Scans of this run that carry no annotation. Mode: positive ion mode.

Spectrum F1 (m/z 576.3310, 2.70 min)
111.0418 5
117.0719 2
119.0856 54
129.0526 1
133.0634 12
184.0731 11
195.0324 6
263.1320 18
279.1197 3
307.1229 2
397.2056 24
411.1832 11
496.4235 6
516.2330 2
531.2681 100
559.3685 2
576.3304 84

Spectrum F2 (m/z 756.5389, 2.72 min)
100.1159 9
353.2700 4
425.2812 10
426.2885 15
591.4598 5
638.3280 7
659.2888 13
718.5493 7
756.5418 100

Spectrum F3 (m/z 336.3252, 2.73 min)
69.0727 8
81.0705 4
91.0556 6
98.0619 2
114.0900 5
116.9713 21
121.1034 9
132.0920 7
142.1197 8
147.1136 5
151.1223 10
159.0786 5
184.1674 3
195.0349 9
237.0898 38
301.2830 26
319.2501 11
319.2964 92
336.3238 100

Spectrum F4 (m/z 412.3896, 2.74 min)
59.0621 74
69.0696 1
83.0869 1
97.1041 2
100.1123 15
109.1024 1
115.0715 1
133.0670 1
150.0265 5
217.0174 25
218.0206 28
232.9770 9
293.0057 8
352.0414 6
352.3214 3
353.2466 3
353.2707 80
354.2739 11
395.2493 14
395.4113 6
412.3954 100

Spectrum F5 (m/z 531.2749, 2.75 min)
91.0563 1
111.0453 1
117.0688 1
119.0854 53
133.0648 11
135.0779 2
140.9848 1
177.0880 1
201.0450 7
203.1035 1
207.1047 1
235.1469 3
243.1034 3
261.1132 1
263.1265 7
277.1053 1
279.1125 1
307.1169 5
337.2915 3
397.2011 10
411.1779 7
529.5586 1
531.2719 100

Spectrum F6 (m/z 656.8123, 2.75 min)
331.2850 1
337.0211 2
338.0347 2
339.0246 1
393.0829 2
394.0901 2
395.0950 2
470.1193 2
470.1408 1
471.1161 2
525.1814 2
526.1771 3
526.1948 2
527.1890 11
581.2435 6
581.3799 1
582.2468 11
583.2475 48
584.2498 2
637.3079 16
638.3174 2
639.3090 100
640.3118 9
640.3515 2
654.3373 3
656.8179 5

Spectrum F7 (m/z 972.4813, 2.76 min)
525.1733 4
581.2421 17
637.3032 100
638.2856 1
654.3328 19
972.4783 14

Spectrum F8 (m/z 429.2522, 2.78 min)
191.0235 1
295.1941 100
309.2118 1
313.2072 10
369.2293 12
370.3045 1
429.2508 69

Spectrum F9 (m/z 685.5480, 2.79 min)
239.0402 1
352.1467 2
353.2641 67
354.1404 2
354.2697 100
355.2712 66
393.0933 2
412.3114 2
525.1843 5
581.2383 9
611.5121 1
637.2975 2
650.5399 2
685.5506 16

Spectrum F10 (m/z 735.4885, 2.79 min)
131.0034 1
184.0717 1
295.1946 25
313.2054 3
351.2323 1
353.2648 1
369.2362 14
387.2385 16
405.2086 9
405.2603 1
405.3043 1
461.2835 5
588.3936 1
607.4583 18
607.5053 1
625.4302 2
625.4706 23
662.4221 1
699.5120 32
733.1138 1
735.4814 100

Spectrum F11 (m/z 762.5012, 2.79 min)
184.0746 3
295.1952 24
296.2005 3
297.1985 1
313.2069 4
369.2302 11
387.2383 3
387.2549 1
388.2444 1
429.2554 2
430.2565 3
431.2567 4
432.2260 90
450.2346 2
488.8467 2
534.3654 1
534.8806 1
535.3665 2
577.5191 1
607.4644 3
608.4776 2
625.4769 4
626.4719 2
699.5089 5
700.5119 12
700.5449 2
702.5142 2
702.5327 4
762.5040 100

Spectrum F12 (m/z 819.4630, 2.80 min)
295.2028 3
353.1558 2
369.2289 2
369.2371 4
387.2599 4
427.1753 1
427.1948 6
429.2483 16
430.2495 3
430.2734 2
489.1763 4
489.1994 2
533.2744 2
581.2015 4
581.2419 13
634.5851 16
637.3060 100
654.3320 51
659.2811 2
699.4955 2
699.5126 13
757.4619 14
757.4858 1
759.3031 4
759.5201 2
759.5464 19
760.5189 6
760.5637 4
801.4296 4

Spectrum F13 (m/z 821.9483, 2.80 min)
295.1950 4
353.2653 3
581.2424 15
637.3037 66
654.3173 5
654.3389 8
656.7831 2
656.8107 23
659.2880 100
660.3317 6

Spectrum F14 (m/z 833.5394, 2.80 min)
189.1837 3
195.0336 17
196.0368 6
197.0424 3
356.0651 5
502.2571 3
503.2686 44
503.7771 2
563.2493 7
648.6019 5
668.4078 100
668.4431 14
668.9037 6
668.9360 6
743.3463 12
773.4191 3
817.3701 22
833.5453 17

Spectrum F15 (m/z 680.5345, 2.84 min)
85.1053 1
95.0861 1
184.0708 5
222.2295 2
223.0505 3
231.1467 2
239.2375 16
240.2387 12
241.2457 5
257.2539 1
258.2507 2
259.2639 1
295.1927 9
312.2822 2
313.2061 4
313.2749 64
314.2762 62
315.2471 2
315.2805 33
330.2230 2
331.2523 2
331.2838 73
332.2874 94
333.2906 55
348.3095 38
349.0588 2
349.3145 48
350.2579 100
350.3181 32
350.7632 2
387.2472 11
461.2664 1
495.4040 4
515.3974 95
515.8984 4
680.5364 18

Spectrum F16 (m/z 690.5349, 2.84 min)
184.0748 6
360.2269 1
360.3434 3
496.3398 7
575.4908 2
575.5051 6
690.5278 100

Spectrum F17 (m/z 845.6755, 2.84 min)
184.0684 1
350.2583 59
350.7602 3
353.2363 1
353.2642 1
361.2093 1
387.2271 3
409.2260 4
451.2271 2
452.2444 5
453.2298 2
455.2166 1
513.7526 3
515.2589 4
515.2935 1
515.3973 100
515.8997 6
647.4473 3
660.5844 3
660.6108 9
680.5384 24
721.4847 34
723.4872 2
783.5250 3
785.4692 4
785.5444 3

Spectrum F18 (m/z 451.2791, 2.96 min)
59.0636 100
88.0759 3
100.1154 8
116.9699 9
173.0793 2
193.1022 2
195.0355 23
195.0565 2
214.9624 3
232.9910 6
256.9985 5
257.1801 12
278.1501 3
293.0039 2
304.8577 16
330.8880 4
330.9124 3
330.9445 4
339.3024 2
352.3195 2
373.9948 5
377.1947 8
390.9721 32
390.9840 12
391.2353 1
391.2786 2
408.9908 5
416.3207 2
434.2133 3
434.3227 10

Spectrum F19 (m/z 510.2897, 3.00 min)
86.0992 1
104.1076 12
124.9407 2
125.0024 3
166.0701 2
167.9797 8
184.0736 14
195.0347 2
283.1756 2
390.9773 2
449.2388 41
450.3573 1
467.2362 3
492.3504 4
492.3946 1
510.2942 100

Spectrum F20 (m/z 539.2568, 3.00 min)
100.1088 5
104.1089 19
105.1128 5
107.0521 15
124.9999 4
131.0860 7
159.0815 48
175.0169 16
184.0733 72
185.0754 27
195.0383 10
231.0755 6
253.1221 9
259.1142 9
355.3298 6
371.0531 11
403.2205 8
405.2300 6
435.2960 3
462.2946 7
477.2463 19
479.1738 12
479.2634 4
483.1866 15
483.2150 10
521.3833 49
539.2536 100

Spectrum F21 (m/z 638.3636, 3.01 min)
83.0885 1
100.1129 25
101.1261 1
155.1111 1
159.0746 2
195.0391 2
253.0895 2
337.0417 2
379.2780 2
459.3165 2
461.2422 2
463.2033 2
466.3271 4
483.1814 1
523.4565 2
527.0181 2
539.2532 12
576.3247 2
578.2083 2
582.2369 1
582.2560 6
621.3073 2
636.3039 2
636.3439 1
636.3661 2
638.3569 100

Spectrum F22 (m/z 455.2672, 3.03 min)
232.9852 1
320.2075 5
321.2108 100
335.2272 7
339.2240 12
395.2269 6
395.2442 16
397.3300 7
455.2732 55

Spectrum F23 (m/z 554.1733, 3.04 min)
73.0482 4
147.0719 1
207.0332 10
209.0087 1
223.0640 26
225.0405 2
248.9877 2
250.9666 1
265.0222 2
266.9992 22
268.9739 2
281.0511 21
285.0079 4
297.0828 6
297.0944 1
299.0616 1
341.0228 5
355.0695 67
371.1015 100
415.0393 2
420.1774 1
429.0935 4
445.1242 2
503.0982 2
519.1445 8
537.1450 6
537.1697 2
537.4421 1
554.1750 20

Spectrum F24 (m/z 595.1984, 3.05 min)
59.0624 33
239.0066 2
239.0922 2
256.9631 1
401.1906 14
403.1899 2
414.9588 2
449.2361 10
457.3397 1
472.8361 3
510.2938 20
510.3275 2
534.1969 1
534.9719 1
535.1923 4
535.2677 7
535.2902 6
595.2061 100

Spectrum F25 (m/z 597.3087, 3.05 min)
59.0627 18
195.0354 5
319.3330 1
359.1155 2
385.3871 1
403.2118 1
430.9321 1
451.2587 2
512.3002 3
535.1939 1
537.2823 2
580.1453 1
580.1759 2
597.3064 100

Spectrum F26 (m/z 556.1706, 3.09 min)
73.0482 4
147.0678 1
159.0811 5
207.0311 6
208.0361 2
209.0296 7
223.0627 20
224.0637 9
225.0623 13
266.0211 2
266.9958 12
268.0002 4
268.9939 13
281.0474 11
282.0508 9
283.0508 18
297.0850 3
298.0796 2
299.0792 5
301.0613 2
321.2044 1
341.0137 1
341.0409 1
343.0245 3
355.0677 25
356.0666 17
357.0699 70
371.1006 28
372.1030 22
373.0985 100
447.1296 3
521.1344 6
521.1520 2
539.1496 14
539.2579 21
556.1640 29

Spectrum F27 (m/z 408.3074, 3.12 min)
81.0199 14
94.0273 6
95.0344 1
108.0434 1
122.0566 2
123.0669 2
136.0735 3
137.0822 2
149.0218 5
150.0889 6
164.1039 6
177.1137 1
178.1191 8
179.1281 2
192.1371 6
195.1212 4
206.1515 10
214.2545 1
220.1677 6
221.1755 66
222.1821 5
236.1624 4
248.1635 6
249.1716 3
249.2039 1
250.1776 100
266.1725 37
294.1675 2
309.0342 1
334.3108 2
362.3045 20
373.3178 1
391.2806 3
391.3419 4
406.2928 19
408.3093 73

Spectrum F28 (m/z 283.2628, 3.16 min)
55.0555 1
59.0591 6
83.0840 6
88.0792 3
93.0687 10
95.0795 3
95.0911 8
96.9513 16
97.1147 3
102.9692 25
107.0864 1
109.1062 6
114.9605 100
116.9670 33
117.9690 16
135.1117 2
135.1232 9
139.1175 2
149.1347 2
162.9882 28
163.0302 19
171.0218 20
173.1289 4
195.0394 18
196.0397 29
199.1988 15
223.0829 12
227.0771 6
227.0907 17
247.2325 24
265.1742 9
265.2501 22

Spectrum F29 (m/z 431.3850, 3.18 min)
59.0628 5
116.9677 20
134.9768 3
152.9895 2
173.1295 3
195.0352 89
209.1530 2
209.1778 2
217.0225 3
228.1944 1
237.0232 1
237.0820 100
311.2974 2
312.2995 7
321.2062 8
330.2503 1
338.3398 1
371.1697 2
371.2301 1
386.3195 2
395.2451 3
395.2655 1
414.3634 1
431.3835 31

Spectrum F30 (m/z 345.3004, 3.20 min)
57.0741 5
67.0553 2
69.0717 1
71.0849 7
81.0725 1
83.0881 3
85.1033 4
95.0856 5
97.0992 3
97.1046 1
109.0981 2
111.1166 2
116.9715 3
123.1172 2
138.9802 1
149.1278 2
168.0588 2
181.0124 5
199.0305 1
252.0478 3
253.2518 30
271.2690 11
283.2634 3
284.9667 2
285.2765 3
327.2885 100
327.3432 3
328.0838 37
328.2017 3
345.2995 17

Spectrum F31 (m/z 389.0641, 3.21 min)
116.9680 32
134.9773 4
152.9879 2
195.0356 100
329.2415 4
371.0543 19
389.0642 5

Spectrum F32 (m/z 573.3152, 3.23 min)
116.9665 6
119.0842 7
133.1001 4
134.9821 1
161.1320 15
175.1138 3
195.0366 81
217.0181 100
263.1305 3
279.9453 4
310.2830 1
336.1847 1
379.2800 23
397.1988 2
430.1234 1
513.1863 2
513.3174 2
532.2304 28
556.3257 5
573.3153 58

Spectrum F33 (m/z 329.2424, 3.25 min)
63.0691 1
72.0887 2
98.9851 1
268.2559 2
268.9544 1
311.3106 1
329.2437 100

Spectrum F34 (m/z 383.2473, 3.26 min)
98.9769 1
309.2118 1
322.2028 1
323.2257 100
324.2318 2
341.2372 10

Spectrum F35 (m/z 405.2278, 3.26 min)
59.0620 4
116.9677 2
121.0973 4
131.0686 2
149.0217 5
195.0406 13
217.0104 3
314.2722 2
323.2228 10
323.2365 3
345.2236 35
370.2988 2
370.3183 3
387.2313 5
387.3202 2
388.3110 16
405.2287 100

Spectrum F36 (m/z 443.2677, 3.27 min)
183.0813 1
309.2089 45
322.2000 1
323.2263 100
324.2278 2
324.7170 1
327.2221 5
341.2354 11
365.2415 1
382.0359 1
383.2469 21
401.2607 1
443.2679 40

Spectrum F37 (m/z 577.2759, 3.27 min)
232.9845 19
250.9934 4
293.0007 6
311.0118 1
367.2852 1
503.2484 1
517.2565 100
518.2655 4
535.2665 2
535.2994 1
536.2183 1
577.2780 10

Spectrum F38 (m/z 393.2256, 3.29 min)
57.0701 3
59.0625 36
59.0729 8
69.0728 5
71.0842 5
100.1088 6
100.1148 2
113.1273 5
116.9682 11
149.0229 100
167.0291 41
195.0377 18
217.0166 29
286.8959 4
303.8908 4
306.9307 8
352.3121 47

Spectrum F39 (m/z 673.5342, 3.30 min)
315.2221 1
328.3120 2
329.2420 100
367.2838 17
389.2699 7
559.0593 1
560.0641 4
613.4932 4
638.4773 1
673.5328 50

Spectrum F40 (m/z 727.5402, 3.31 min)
309.2086 17
323.2259 14
341.2335 2
383.2478 9
401.2434 1
441.9907 2
443.2683 22
607.4996 14
667.5156 100
685.5245 1
727.5387 7

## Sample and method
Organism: Mus musculus
Time: 36 weeks of age
Genotype: ob/+ heterozygote
Material: sciatic nerve
Treatment: high-fat diet (54% kcal lard)
Method: QTOF positive mode
Strain: BTBR
Dataset: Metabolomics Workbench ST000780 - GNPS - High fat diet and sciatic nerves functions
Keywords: Metabolomics Workbench, ST000780, MS analysis
Accession: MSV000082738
